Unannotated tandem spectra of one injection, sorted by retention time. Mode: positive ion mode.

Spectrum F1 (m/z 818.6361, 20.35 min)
MZ = { 184.009,504.254,635.562,675.830,677.574,689.960,758.542,759.495,760.530,800.430 };
i = { 0.32,0.02,0.03,0.03,0.02,0.05,0.09,0.76,1.00,0.03 };

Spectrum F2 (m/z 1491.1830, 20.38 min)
MZ = { 713.590,730.397,731.613,745.615,760.553,774.542,863.635,884.613,914.592,943.567 };
i = { 0.02,0.01,0.48,0.03,0.83,0.08,0.02,0.02,0.02,1.00 };

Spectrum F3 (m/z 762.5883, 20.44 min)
MZ = { 183.970,184.959,185.943,496.260,497.312 };
i = { 1.00,0.29,0.11,0.01,0.01 };

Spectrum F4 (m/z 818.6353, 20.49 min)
MZ = { 184.081,504.409,552.369,562.354,668.868,689.926,758.647,759.585,760.533,801.560 };
i = { 0.26,0.02,0.07,0.02,0.03,0.02,0.02,0.26,1.00,0.02 };

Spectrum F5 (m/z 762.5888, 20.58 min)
MZ = { 184.003,185.002,186.069,378.272,497.279 };
i = { 1.00,0.27,0.12,0.04,0.02 };

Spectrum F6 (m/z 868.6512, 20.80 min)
MZ = { 502.264,504.328,506.362,507.299,584.303,603.514,732.449,808.547,809.489,810.496 };
i = { 0.49,0.10,0.25,0.05,0.30,0.10,0.05,0.65,0.52,1.00 };

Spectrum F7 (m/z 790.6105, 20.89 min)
MZ = { 125.000,127.004,184.073,185.077,186.078,187.081 };
i = { 0.04,0.01,1.00,0.42,0.43,0.09 };

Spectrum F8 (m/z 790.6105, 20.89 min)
MZ = { 184.013,185.007,186.051,187.058,188.031,504.336,527.479,731.458,747.567 };
i = { 1.00,0.36,0.43,0.08,0.01,0.02,0.04,0.02,0.02 };

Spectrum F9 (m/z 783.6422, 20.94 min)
MZ = { 166.071,184.032,185.026,599.420,600.577,628.636,723.617,724.563,765.555 };
i = { 0.01,1.00,0.05,0.01,0.08,0.03,0.02,0.28,0.15 };

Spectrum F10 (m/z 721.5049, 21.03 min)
MZ = { 184.029,281.179,418.362,437.359,575.470,580.548,597.426,661.365,694.860,704.751 };
i = { 1.00,0.88,0.44,0.44,0.58,0.70,0.79,0.80,0.43,0.69 };

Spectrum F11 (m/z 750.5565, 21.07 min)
MZ = { 146.982,184.073,185.077,361.273,387.290,495.266,603.544,604.538,625.509,626.521 };
i = { 0.68,1.00,0.16,0.07,0.12,0.05,0.06,0.20,0.12,0.22 };

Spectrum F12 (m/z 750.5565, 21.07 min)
MZ = { 183.972,364.156,387.328,390.298,392.248,604.531,609.513,625.425,626.445,663.427 };
i = { 0.15,0.17,0.07,0.23,0.13,0.05,0.05,0.54,1.00,0.13 };

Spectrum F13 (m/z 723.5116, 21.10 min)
MZ = { 184.026,582.509,598.568,599.473,608.443,625.530,663.365,664.427,705.345,706.514 };
i = { 0.06,0.10,0.17,1.00,0.08,0.13,0.18,0.39,0.19,0.12 };

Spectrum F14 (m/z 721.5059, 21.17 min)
MZ = { 125.000,184.073,185.077,186.078,187.082,252.268,292.715,427.101,495.229,663.500 };
i = { 0.02,1.00,0.30,0.15,0.02,0.01,0.01,0.01,0.01,0.01 };

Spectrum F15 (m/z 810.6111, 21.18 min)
MZ = { 184.037,184.991,625.543,626.529,627.540,749.507,750.479,751.494,791.704,792.738 };
i = { 1.00,0.08,0.02,0.11,0.04,0.05,0.52,0.24,0.02,0.09 };

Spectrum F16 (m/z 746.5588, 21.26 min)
MZ = { 183.977,184.997,186.054,505.273,603.445,604.554,605.484,727.566,728.521 };
i = { 1.00,0.16,0.02,0.02,0.09,0.14,0.90,0.02,0.11 };

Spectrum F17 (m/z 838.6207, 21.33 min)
MZ = { 184.007,185.029,186.008,554.418,654.597,655.645,777.616,778.517,779.511 };
i = { 1.00,0.21,0.06,0.01,0.01,0.01,0.03,0.10,0.15 };

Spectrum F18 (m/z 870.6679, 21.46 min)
MZ = { 488.482,490.319,751.663,768.561,810.415,811.489,812.491,818.583,824.571,852.634 };
i = { 0.03,0.07,0.04,0.03,0.04,0.34,1.00,0.02,0.05,0.04 };

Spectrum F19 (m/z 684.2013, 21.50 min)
MZ = { 149.045,221.085,225.043,281.052,285.010,341.018,355.071,359.029,400.985,429.089 };
i = { 0.29,0.44,0.26,0.19,0.18,1.00,0.59,0.67,0.17,0.31 };

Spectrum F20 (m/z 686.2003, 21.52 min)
MZ = { 149.045,221.085,341.018,342.018,343.016,355.070,357.068,359.029,361.026,431.087 };
i = { 0.46,0.69,0.83,0.54,1.00,0.55,0.64,0.64,0.71,0.52 };

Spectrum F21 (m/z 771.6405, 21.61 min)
MZ = { 183.963,184.945,629.614,630.458,711.500,712.416,753.495 };
i = { 0.55,0.03,0.11,1.00,0.04,0.02,0.05 };

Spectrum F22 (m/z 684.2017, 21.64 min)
MZ = { 149.045,221.084,225.043,281.051,285.010,341.018,355.070,359.029,400.984,429.089 };
i = { 0.29,0.43,0.26,0.17,0.18,1.00,0.59,0.66,0.17,0.27 };

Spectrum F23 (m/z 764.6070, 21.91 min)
MZ = { 184.022,185.028,186.058,746.542 };
i = { 1.00,0.32,0.13,0.02 };

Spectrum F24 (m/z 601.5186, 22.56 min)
MZ = { 263.217,265.257,319.271,337.253,339.292,509.458,527.469,545.483,583.532,601.524 };
i = { 0.36,0.30,0.46,0.18,0.47,0.39,0.86,1.00,0.38,0.63 };

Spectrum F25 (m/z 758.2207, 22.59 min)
MZ = { 149.045,184.073,221.084,225.043,281.051,299.062,341.018,355.070,359.029,415.037 };
i = { 0.61,0.26,0.48,0.29,1.00,0.64,0.73,0.42,0.47,0.53 };

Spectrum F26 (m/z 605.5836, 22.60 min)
MZ = { 299.261,300.320,345.398,346.349,347.147,569.723,570.543,586.402,587.916,588.561 };
i = { 0.85,0.04,0.05,0.75,0.01,0.07,1.00,0.01,0.13,0.98 };

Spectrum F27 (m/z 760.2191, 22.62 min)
MZ = { 149.045,184.073,221.084,281.051,283.049,299.062,341.018,343.016,359.029,417.035 };
i = { 0.43,1.00,0.32,0.51,0.21,0.29,0.30,0.24,0.20,0.24 };

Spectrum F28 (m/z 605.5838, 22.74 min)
MZ = { 264.104,265.146,299.159,300.133,345.275,346.236,569.620,570.472,587.556,588.441 };
i = { 0.04,0.03,0.71,0.02,0.03,0.69,0.09,0.79,0.22,1.00 };

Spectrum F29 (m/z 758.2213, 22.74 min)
MZ = { 149.045,184.073,221.084,225.043,281.051,299.062,341.018,355.070,359.029,415.037 };
i = { 0.44,1.00,0.35,0.20,0.74,0.47,0.54,0.33,0.35,0.42 };

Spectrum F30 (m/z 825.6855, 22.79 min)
MZ = { 183.995,184.872,642.623,765.621,766.527,795.650,796.583,807.603 };
i = { 1.00,0.03,0.03,0.07,0.26,0.04,0.02,0.23 };

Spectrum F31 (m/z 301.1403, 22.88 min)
MZ = { 171.212,186.981,226.142,240.264,241.165,245.149,254.876,259.161,284.228,301.143 };
i = { 0.10,0.04,0.06,0.50,0.05,0.12,0.06,0.08,0.04,1.00 };

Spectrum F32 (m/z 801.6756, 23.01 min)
MZ = { 184.018,185.008,185.948,782.677,783.651 };
i = { 1.00,0.12,0.02,0.07,0.12 };

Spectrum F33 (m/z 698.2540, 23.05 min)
MZ = { 147.066,149.045,207.032,221.084,225.043,239.095,281.051,295.103,299.062,369.122 };
i = { 0.15,0.47,0.21,1.00,0.60,0.30,0.42,0.33,0.27,0.15 };

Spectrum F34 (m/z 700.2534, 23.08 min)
MZ = { 149.045,207.032,221.084,222.085,223.081,225.043,227.039,239.095,281.051,299.062 };
i = { 0.51,0.23,1.00,0.29,0.32,0.60,0.20,0.30,0.33,0.23 };

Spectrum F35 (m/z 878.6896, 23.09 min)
MZ = { 183.963,184.945,185.955,591.450,592.468,695.638,818.674,819.588,860.579,861.489 };
i = { 1.00,0.22,0.08,0.03,0.03,0.03,0.04,0.07,0.04,0.07 };

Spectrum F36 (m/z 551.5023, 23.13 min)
MZ = { 123.016,125.092,137.050,151.079,165.136,211.202,221.136,239.176,267.255,495.244 };
i = { 0.13,0.06,0.10,0.06,0.05,0.05,0.12,1.00,0.04,0.16 };

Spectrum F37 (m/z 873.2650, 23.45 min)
MZ = { 689.616,812.849,813.594,814.624,836.751,843.657,854.744,855.770,856.616,864.097 };
i = { 0.14,0.13,1.00,0.42,0.08,0.22,0.28,0.15,0.09,0.09 };

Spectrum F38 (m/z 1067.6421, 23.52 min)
MZ = { 843.394,899.457,955.519,956.519,1011.582 };
i = { 0.04,0.23,1.00,0.03,0.11 };

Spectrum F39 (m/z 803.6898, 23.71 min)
MZ = { 184.030,184.914,185.949,783.772,784.655,785.581,786.509 };
i = { 1.00,0.24,0.05,0.04,0.27,0.12,0.02 };

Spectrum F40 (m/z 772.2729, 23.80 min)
MZ = { 147.066,149.045,207.032,221.084,225.043,239.095,281.051,295.103,299.062,355.070 };
i = { 0.13,0.41,0.20,1.00,0.52,0.28,0.39,0.24,0.23,0.11 };

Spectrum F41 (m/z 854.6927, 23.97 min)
MZ = { 184.009,184.956,186.143,592.536,671.580,794.603,795.682,835.789,836.773,854.683 };
i = { 1.00,0.10,0.03,0.01,0.02,0.06,0.15,0.01,0.02,0.27 };

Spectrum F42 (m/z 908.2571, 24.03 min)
MZ = { 149.045,221.085,225.043,281.051,341.018,343.016,355.070,356.071,357.068,359.029 };
i = { 0.64,0.98,0.55,0.60,0.87,0.47,1.00,0.45,0.52,0.55 };

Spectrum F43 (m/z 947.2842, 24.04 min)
MZ = { 884.264,886.589,887.615,888.769,889.725,904.679,911.309,912.051,928.671,929.714 };
i = { 0.23,0.28,0.48,0.25,0.28,0.28,0.47,0.27,0.87,1.00 };

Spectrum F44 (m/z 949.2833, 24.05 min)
MZ = { 459.493,837.811,863.854,888.855,889.649,891.669,905.564,930.811,931.815,932.817 };
i = { 0.16,0.23,0.19,0.30,0.34,0.32,0.14,0.44,1.00,0.39 };

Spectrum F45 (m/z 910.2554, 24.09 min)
MZ = { 354.924,355.977,356.977,428.977,429.943,430.960,431.957,433.052,824.698,825.548 };
i = { 0.30,0.25,0.53,0.31,0.53,1.00,0.41,0.34,0.23,0.83 };

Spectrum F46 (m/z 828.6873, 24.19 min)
MZ = { 183.939,184.947,566.473,576.261,632.542,633.632,798.682,799.560,809.919,810.678 };
i = { 1.00,0.03,0.03,0.03,0.03,0.03,0.33,0.05,0.03,0.10 };

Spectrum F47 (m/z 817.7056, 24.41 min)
MZ = { 184.038,185.008,186.106,693.729,757.640,758.659,798.854,799.724,800.681 };
i = { 1.00,0.28,0.10,0.01,0.02,0.02,0.01,0.32,0.01 };

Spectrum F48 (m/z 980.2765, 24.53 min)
MZ = { 147.066,149.045,221.084,225.043,281.051,299.062,341.018,355.070,359.029,415.037 };
i = { 0.27,0.68,0.84,0.48,1.00,0.62,0.88,0.73,0.55,0.42 };

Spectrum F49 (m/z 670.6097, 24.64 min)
MZ = { 652.501 };
i = { 1.00 };

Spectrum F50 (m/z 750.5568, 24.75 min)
MZ = { 390.242,626.647,663.276,690.503,691.661,692.545,715.564,732.561,733.492,750.549 };
i = { 0.10,0.36,0.11,0.29,0.10,0.10,0.18,0.29,0.22,1.00 };

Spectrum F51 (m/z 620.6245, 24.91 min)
MZ = { 250.189,251.192,264.188,265.188,266.177,283.199,589.542,590.606,601.515,602.508 };
i = { 0.08,0.08,0.45,0.51,0.20,0.06,0.11,0.12,0.74,1.00 };

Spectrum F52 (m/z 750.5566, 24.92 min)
MZ = { 390.263,626.663,663.266,672.635,690.662,714.843,715.608,731.779,732.643,733.653 };
i = { 0.52,1.00,0.47,0.36,0.81,0.36,0.62,0.48,0.98,0.87 };

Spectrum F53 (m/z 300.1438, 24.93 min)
MZ = { 123.130,142.085,224.027,240.024,241.020,244.134,255.108,266.180,282.054,283.225 };
i = { 0.24,0.15,0.37,0.13,0.12,0.11,0.18,0.22,0.49,1.00 };

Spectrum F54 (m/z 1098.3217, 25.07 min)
MZ = { 994.637,1010.621,1012.570,1013.678,1037.935,1038.981,1039.843,1074.766,1079.686,1080.812 };
i = { 0.14,0.24,0.21,0.23,0.49,0.22,0.48,0.18,0.81,1.00 };

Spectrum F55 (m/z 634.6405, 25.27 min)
MZ = { 252.269,253.272,264.269,265.272,266.276,282.279,283.282,284.285,368.389,616.638 };
i = { 0.10,0.13,0.73,1.00,0.27,0.16,0.22,0.07,0.09,0.19 };

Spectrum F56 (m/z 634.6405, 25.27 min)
MZ = { 264.291,265.281,266.274,282.279,283.321,369.410,603.717,604.639,615.878,616.641 };
i = { 0.30,0.42,0.23,0.04,0.04,0.03,0.03,0.13,0.23,1.00 };

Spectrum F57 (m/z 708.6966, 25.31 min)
MZ = { 411.309,603.624,632.719,648.486,649.998,650.674,673.635,690.593,691.485,708.686 };
i = { 0.16,0.18,0.64,0.13,0.19,0.85,0.30,0.60,0.48,1.00 };

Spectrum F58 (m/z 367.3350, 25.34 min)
MZ = { 132.977,144.991,147.014,159.008,173.035,187.090,219.143,227.096,241.134,255.125 };
i = { 0.63,1.00,0.89,0.95,0.51,0.36,0.62,0.39,0.75,0.66 };

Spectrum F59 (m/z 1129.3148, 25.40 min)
MZ = { 281.052,324.998,341.032,342.035,355.072,356.060,429.043,430.076,503.078,504.177 };
i = { 0.33,0.11,0.38,0.17,0.83,0.44,1.00,0.62,0.19,0.19 };

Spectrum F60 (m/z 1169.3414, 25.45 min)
MZ = { 1037.950,1071.729,1075.126,1107.127,1108.251,1109.077,1110.275,1113.587,1150.952,1151.770 };
i = { 0.16,0.13,0.17,0.13,0.22,0.13,0.21,0.15,1.00,0.52 };

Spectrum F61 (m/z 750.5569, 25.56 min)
MZ = { 432.379,451.312,453.295,465.362,479.427,491.363,561.481,575.461,733.545,750.548 };
i = { 0.62,0.71,1.00,0.40,0.78,0.49,0.56,0.57,0.71,0.67 };

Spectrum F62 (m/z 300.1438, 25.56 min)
MZ = { 125.103,127.097,178.127,230.006,240.100,254.228,264.308,265.230,282.169,283.127 };
i = { 0.14,0.22,0.10,0.25,0.15,0.24,0.10,0.19,0.60,1.00 };

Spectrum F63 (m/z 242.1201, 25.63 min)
MZ = { 141.972,169.057,181.970,184.127,196.148,197.101,199.997,223.191,224.115,225.119 };
i = { 0.10,0.15,1.00,0.15,0.14,0.12,0.29,0.12,1.00,0.35 };

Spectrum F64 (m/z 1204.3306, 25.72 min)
MZ = { 280.947,340.926,354.966,356.002,429.014,429.992,431.009,503.044,504.063,505.006 };
i = { 0.50,0.36,0.76,0.34,1.00,0.61,0.46,0.41,0.29,0.33 };

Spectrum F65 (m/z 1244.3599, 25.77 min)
MZ = { 797.630,847.016,895.854,1057.901,1168.097,1208.851,1224.670,1225.871,1226.888,1227.622 };
i = { 0.06,0.07,0.20,0.06,0.06,0.07,0.12,1.00,0.45,0.07 };

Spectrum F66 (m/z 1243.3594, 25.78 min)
MZ = { 898.977,922.743,994.662,1110.753,1111.632,1181.272,1182.748,1224.824,1225.812,1226.827 };
i = { 0.06,0.06,0.05,0.05,0.07,0.05,0.12,1.00,0.90,0.09 };

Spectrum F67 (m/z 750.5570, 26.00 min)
MZ = { 390.223,451.293,477.309,479.301,522.455,549.382,551.555,577.480,715.474,732.598 };
i = { 0.73,0.36,0.61,0.30,0.45,0.95,0.30,0.47,0.35,1.00 };

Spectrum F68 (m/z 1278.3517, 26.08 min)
MZ = { 281.015,340.964,354.976,355.959,357.045,429.030,430.049,431.060,502.982,504.111 };
i = { 0.37,0.27,1.00,0.43,0.23,0.98,0.33,0.31,0.49,0.30 };

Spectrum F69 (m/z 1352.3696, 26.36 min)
MZ = { 280.921,340.931,354.938,355.957,356.999,428.981,430.026,431.070,502.916,504.019 };
i = { 0.25,0.34,0.88,0.33,0.18,1.00,0.38,0.38,0.26,0.22 };

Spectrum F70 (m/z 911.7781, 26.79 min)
MZ = { 509.982,880.620,892.657 };
i = { 0.72,1.00,0.97 };

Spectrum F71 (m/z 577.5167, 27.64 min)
MZ = { 135.114,239.242,247.258,265.279,313.298,319.287,320.308,321.323,503.492,577.511 };
i = { 0.12,0.40,0.19,0.78,0.20,0.14,0.21,0.15,0.12,1.00 };

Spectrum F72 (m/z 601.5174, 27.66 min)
MZ = { 245.180,263.226,265.259,319.264,337.270,339.369,527.457,545.474,583.474,601.514 };
i = { 0.25,0.55,0.64,1.00,0.19,0.42,0.56,0.56,0.16,0.73 };

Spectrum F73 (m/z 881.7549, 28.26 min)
MZ = { 577.522,597.497,598.543,599.492,600.506,601.515,603.543,625.511,626.501,881.765 };
i = { 0.09,0.17,0.04,0.75,0.11,0.12,0.07,0.65,0.09,1.00 };

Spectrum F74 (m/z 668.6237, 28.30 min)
MZ = { 195.001,367.914,369.246,370.263,371.275,476.184,540.283,583.415,650.774,651.508 };
i = { 0.02,0.02,0.48,1.00,0.75,0.02,0.01,0.01,0.04,0.09 };

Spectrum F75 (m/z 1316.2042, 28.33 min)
MZ = { 1069.952,1115.623,1183.835,1200.119,1256.120,1257.951,1270.806,1297.905,1298.976,1306.965 };
i = { 0.18,0.14,0.21,0.13,0.11,0.14,0.20,1.00,0.13,0.13 };

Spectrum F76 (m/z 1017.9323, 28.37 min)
MZ = { 243.238,369.316,493.451,565.473,647.550,649.559,661.605,687.586,729.659,737.708 };
i = { 0.03,1.00,0.08,0.07,0.25,0.57,0.02,0.03,0.05,0.04 };

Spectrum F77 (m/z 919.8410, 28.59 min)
MZ = { 576.501,603.489,604.598,619.537,620.579,622.647,635.702,646.580,901.614,902.786 };
i = { 0.30,0.38,0.64,0.85,1.00,0.47,0.33,0.35,0.29,0.53 };

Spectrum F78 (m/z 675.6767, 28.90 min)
MZ = { 305.158,306.170,307.162,369.259,369.978,371.350,600.876,615.487,657.473,658.551 };
i = { 0.78,1.00,0.35,0.45,0.03,0.04,0.03,0.03,0.15,0.06 };

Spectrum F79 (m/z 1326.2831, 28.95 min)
MZ = { 1105.833,1109.826,1189.506,1241.210,1266.623,1268.049,1281.207,1284.797,1295.946,1321.829 };
i = { 0.24,0.22,1.00,0.42,0.36,0.21,0.43,0.23,0.19,0.30 };

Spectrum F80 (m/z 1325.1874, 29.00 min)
MZ = { 673.606,674.663,679.456,954.590,1062.678,1169.133,1262.157,1270.215,1294.979,1307.060 };
i = { 0.31,1.00,0.31,0.44,0.33,0.40,0.32,0.33,0.51,0.74 };

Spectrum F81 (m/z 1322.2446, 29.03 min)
MZ = { 791.900,815.696,966.592,1070.624,1219.372,1232.805,1262.459,1291.862,1303.754,1304.718 };
i = { 0.25,0.29,0.36,0.32,0.29,0.31,0.65,0.34,1.00,0.26 };

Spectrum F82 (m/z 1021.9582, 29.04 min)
MZ = { 369.337,370.372,371.400,651.672,652.585,653.686,690.632,733.678,738.746,739.710 };
i = { 0.89,1.00,0.29,0.41,0.55,0.44,0.21,0.25,0.41,0.44 };

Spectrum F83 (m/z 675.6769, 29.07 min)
MZ = { 305.157,306.150,307.250,369.290,370.256,371.372,587.471,615.574,617.430,657.527 };
i = { 0.72,1.00,0.41,0.03,0.05,0.05,0.02,0.02,0.01,0.04 };

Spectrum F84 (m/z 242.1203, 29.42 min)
MZ = { 98.056,169.062,182.016,182.979,184.120,196.193,200.063,223.249,224.137,225.122 };
i = { 0.08,0.22,1.00,0.15,0.11,0.15,0.21,0.17,0.69,0.27 };

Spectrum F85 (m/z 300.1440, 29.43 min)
MZ = { 106.047,190.221,204.259,216.104,226.220,240.106,245.060,258.056,282.194,283.144 };
i = { 0.22,0.25,0.24,0.37,0.75,1.00,0.23,0.25,0.40,0.64 };

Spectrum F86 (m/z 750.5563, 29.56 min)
MZ = { 560.339,626.732,663.526,665.548,690.548,692.476,715.539,731.947,732.568,733.394 };
i = { 0.27,0.32,0.27,0.41,0.40,0.43,0.33,0.25,1.00,0.43 };

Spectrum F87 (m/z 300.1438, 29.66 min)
MZ = { 114.099,139.165,149.092,161.194,239.278,240.171,245.099,264.213,282.323,283.127 };
i = { 0.20,0.18,0.20,0.48,0.26,1.00,0.14,0.77,0.47,1.00 };

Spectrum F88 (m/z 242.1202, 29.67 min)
MZ = { 169.166,181.968,183.113,184.087,196.154,199.186,200.159,223.136,224.125,225.142 };
i = { 0.27,1.00,0.27,0.22,0.26,0.16,0.33,0.17,0.84,0.43 };

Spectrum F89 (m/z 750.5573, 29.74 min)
MZ = { 548.361,614.962,626.610,663.516,676.478,690.488,692.467,731.630,732.603,733.512 };
i = { 0.29,0.28,0.24,0.62,0.23,0.50,0.35,0.24,1.00,0.67 };

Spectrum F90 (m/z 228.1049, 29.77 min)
MZ = { 139.888,152.173,168.152,170.008,182.131,187.091,192.178,193.158,210.106,210.993 };
i = { 0.12,0.12,0.46,0.38,0.14,0.18,0.51,0.28,1.00,0.34 };

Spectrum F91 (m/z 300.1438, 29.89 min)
MZ = { 114.105,151.091,159.151,209.084,240.064,254.249,264.043,265.204,282.264,283.322 };
i = { 0.32,0.45,0.19,0.27,0.28,0.28,0.21,0.21,1.00,0.88 };

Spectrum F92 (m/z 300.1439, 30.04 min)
MZ = { 99.085,123.069,144.053,197.193,204.237,214.922,245.035,264.202,282.180,283.124 };
i = { 0.12,0.14,0.14,0.20,0.19,0.12,0.24,0.15,1.00,0.19 };

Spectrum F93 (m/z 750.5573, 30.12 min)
MZ = { 578.052,614.303,664.937,676.578,690.372,692.272,715.441,732.541,733.350,750.566 };
i = { 0.11,0.14,0.15,0.11,0.31,0.21,0.11,0.47,0.22,1.00 };

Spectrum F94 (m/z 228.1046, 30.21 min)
MZ = { 164.005,168.050,169.120,170.086,182.091,186.171,187.129,200.130,210.062,211.129 };
i = { 0.17,0.37,0.22,0.65,0.34,0.17,0.30,0.16,0.83,1.00 };

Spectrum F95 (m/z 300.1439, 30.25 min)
MZ = { 120.991,155.943,158.971,198.145,202.118,226.245,227.197,245.220,270.170,282.231 };
i = { 0.31,0.44,0.40,0.31,0.56,0.40,0.83,0.51,0.40,1.00 };

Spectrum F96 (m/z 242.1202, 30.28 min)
MZ = { 154.157,168.047,169.042,181.982,183.010,184.036,199.899,223.192,224.077,225.138 };
i = { 0.13,0.10,0.43,1.00,0.19,0.15,0.33,0.15,0.74,0.41 };

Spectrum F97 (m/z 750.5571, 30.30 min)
MZ = { 381.172,614.406,618.272,620.432,665.255,690.331,691.184,692.446,732.672,733.626 };
i = { 0.18,0.45,0.19,0.18,0.51,0.49,0.30,0.65,1.00,0.39 };

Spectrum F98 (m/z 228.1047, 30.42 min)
MZ = { 154.051,167.987,169.050,170.047,186.067,187.032,192.216,193.213,210.099,211.107 };
i = { 0.15,0.50,0.27,0.56,0.43,0.28,0.57,0.19,1.00,0.37 };

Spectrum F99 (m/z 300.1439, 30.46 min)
MZ = { 127.166,206.210,217.135,218.230,237.164,253.961,259.097,265.301,282.155,283.086 };
i = { 0.16,0.16,0.20,0.17,0.16,0.19,0.15,0.13,1.00,0.96 };

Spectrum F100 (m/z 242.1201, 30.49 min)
MZ = { 98.111,168.094,169.072,181.880,182.936,196.070,200.016,223.209,224.074,225.146 };
i = { 0.12,0.09,0.24,1.00,0.21,0.10,0.15,0.15,0.79,0.15 };

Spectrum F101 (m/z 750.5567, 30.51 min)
MZ = { 95.876,102.127,242.941,251.856,274.965,299.107,303.229,343.843,692.328 };
i = { 0.11,0.12,0.10,0.11,0.10,0.10,1.00,0.11,0.15 };

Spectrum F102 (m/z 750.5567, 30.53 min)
MZ = { 303.147,304.192,663.689,665.236,690.309,692.309,707.550,714.264,732.452,733.533 };
i = { 1.00,0.36,0.26,0.55,0.45,0.55,0.19,0.22,0.80,0.35 };

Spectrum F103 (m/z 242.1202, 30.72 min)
MZ = { 98.077,169.094,181.927,183.002,196.156,200.062,206.099,223.026,224.147,225.139 };
i = { 0.18,0.15,1.00,0.21,0.16,0.22,0.13,0.17,0.55,0.24 };

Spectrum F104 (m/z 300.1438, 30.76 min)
MZ = { 98.008,114.153,148.143,155.105,182.214,225.082,239.770,251.005,268.278,282.263 };
i = { 0.30,0.32,0.28,0.41,0.37,0.50,0.35,0.58,0.69,1.00 };

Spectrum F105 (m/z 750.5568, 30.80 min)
MZ = { 614.172,663.469,665.232,676.716,689.768,690.634,691.496,692.238,715.636,732.552 };
i = { 0.42,0.50,0.40,0.29,0.33,0.33,0.34,0.61,0.39,1.00 };

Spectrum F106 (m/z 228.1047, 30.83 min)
MZ = { 127.084,167.985,169.080,170.047,182.203,187.107,192.034,192.955,210.112,211.147 };
i = { 0.24,0.40,0.30,0.57,0.24,0.35,0.52,0.29,1.00,0.83 };

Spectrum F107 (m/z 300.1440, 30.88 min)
MZ = { 82.918,132.935,152.029,223.151,227.087,240.083,253.934,264.224,282.320,283.245 };
i = { 0.22,0.23,0.28,0.38,0.29,0.67,0.26,0.34,0.93,1.00 };

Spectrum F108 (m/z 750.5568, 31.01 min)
MZ = { 614.451,620.430,634.336,665.304,690.601,691.296,692.414,715.625,732.573,733.536 };
i = { 0.20,0.19,0.20,0.41,0.24,0.22,0.38,0.24,1.00,0.27 };

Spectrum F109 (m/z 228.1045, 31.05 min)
MZ = { 156.116,167.981,168.967,170.120,186.159,186.967,192.119,193.003,200.143,211.147 };
i = { 0.22,0.73,0.63,1.00,0.23,0.39,0.52,0.84,0.25,0.79 };

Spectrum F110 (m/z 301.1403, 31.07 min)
MZ = { 133.087,187.101,209.092,211.081,240.210,245.142,251.128,265.974,283.071,284.044 };
i = { 0.25,0.19,0.36,0.36,0.53,1.00,0.29,0.35,0.41,0.22 };

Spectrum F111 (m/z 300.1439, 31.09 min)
MZ = { 114.091,150.145,214.960,240.013,242.153,253.036,264.278,268.220,282.145,283.146 };
i = { 0.11,0.34,0.10,0.19,0.11,0.14,0.15,0.13,1.00,1.00 };

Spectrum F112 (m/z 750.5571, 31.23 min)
MZ = { 663.529,665.451,690.348,691.273,692.143,714.713,715.695,731.849,732.565,733.571 };
i = { 0.41,0.37,0.51,0.36,0.98,0.40,0.34,0.30,1.00,0.65 };

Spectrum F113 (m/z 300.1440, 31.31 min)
MZ = { 114.090,121.029,152.136,203.254,240.155,242.284,255.153,258.265,282.120,283.141 };
i = { 0.39,0.18,0.08,0.10,0.28,0.08,0.07,0.28,1.00,0.71 };

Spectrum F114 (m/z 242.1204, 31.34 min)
MZ = { 98.053,168.051,169.127,182.043,183.077,200.020,206.241,223.057,224.162,225.205 };
i = { 0.15,0.12,0.50,1.00,0.23,0.20,0.12,0.12,0.97,0.15 };

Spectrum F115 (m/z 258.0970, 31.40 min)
MZ = { 128.082,198.069,199.164,201.161,213.255,222.240,223.224,230.217,240.125,241.098 };
i = { 0.14,0.32,0.11,0.15,0.12,0.09,0.09,0.11,0.50,1.00 };

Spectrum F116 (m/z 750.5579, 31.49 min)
MZ = { 614.186,662.749,663.497,665.180,690.358,691.421,692.397,715.566,732.536,733.487 };
i = { 0.21,0.22,0.37,0.53,0.84,0.34,0.61,0.25,1.00,0.76 };

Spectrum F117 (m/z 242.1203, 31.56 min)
MZ = { 98.059,169.099,181.948,183.054,184.156,196.203,200.028,206.163,224.126,225.098 };
i = { 0.09,0.17,1.00,0.22,0.17,0.12,0.21,0.07,0.52,0.21 };

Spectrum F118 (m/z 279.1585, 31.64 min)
MZ = { 149.023,279.158 };
i = { 1.00,0.04 };

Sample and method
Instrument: LTQ Velos ETD
Run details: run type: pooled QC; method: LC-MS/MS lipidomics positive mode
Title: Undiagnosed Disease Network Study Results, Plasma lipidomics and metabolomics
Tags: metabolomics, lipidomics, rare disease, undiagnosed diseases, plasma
